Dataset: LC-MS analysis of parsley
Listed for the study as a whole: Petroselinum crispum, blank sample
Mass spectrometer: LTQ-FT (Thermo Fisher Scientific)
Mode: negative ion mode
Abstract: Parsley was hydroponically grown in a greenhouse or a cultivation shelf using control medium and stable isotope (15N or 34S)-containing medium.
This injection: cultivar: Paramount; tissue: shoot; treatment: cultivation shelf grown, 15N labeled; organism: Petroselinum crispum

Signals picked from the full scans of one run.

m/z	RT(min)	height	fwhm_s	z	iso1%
288.9364	9.48	5.3e4	16	-	-
672.8905	9.66	2.2e4	39	-	-
503.9179	9.72	5.9e4	43	-	-
615.9008	9.72	4.8e4	39	-	-
474.9223	9.72	3.9e4	43	1	36
586.9053	9.75	9.7e4	41	-	-
472.9248	9.75	7.7e4	43	-	-
614.8999	9.77	6.6e4	39	-	-
616.8967	9.77	4.3e4	37	1	59
504.9148	9.77	3.2e4	41	-	-
730.8783	9.77	3.0e4	35	-	-
731.8789	9.77	2.5e4	25	-	-
700.8858	9.77	2.2e4	35	-	-
702.8832	9.77	2.1e4	33	1	69
273.9598	9.80	1.0e5	45	1	12
588.9021	9.80	5.4e4	43	1	60
729.8812	9.80	3.2e4	31	-	-
558.9103	9.82	3.1e4	39	-	-
728.8807	9.82	2.5e4	37	-	-
605.8811	9.82	2.4e4	43	-	-
587.9059	9.85	5.5e4	41	1	20
744.8581	9.85	4.5e4	37	-	-
843.1053	9.85	3.8e4	41	-	-
563.8370	9.85	2.3e4	41	-	-
688.8676	9.88	3.6e4	35	-	-
861.8375	9.88	2.3e4	21	-	-
746.8561	9.90	4.2e4	26	1	56
473.9255	9.90	3.4e4	43	-	-
750.2105	9.90	3.1e4	37	-	-
716.8629	9.90	2.9e4	37	-	-
748.6503	9.90	2.6e4	37	-	-
717.8637	9.90	2.5e4	33	-	-
614.1539	9.90	2.2e4	10	-	-
630.8776	9.94	8.0e4	35	1	57
745.8590	9.94	4.6e4	35	-	-
964.8356	9.94	3.7e4	39	-	-
962.2566	9.94	3.4e4	39	-	-
612.6509	9.94	2.7e4	43	-	-
967.4291	9.94	2.4e4	41	-	-
747.0963	9.94	2.3e4	39	-	-
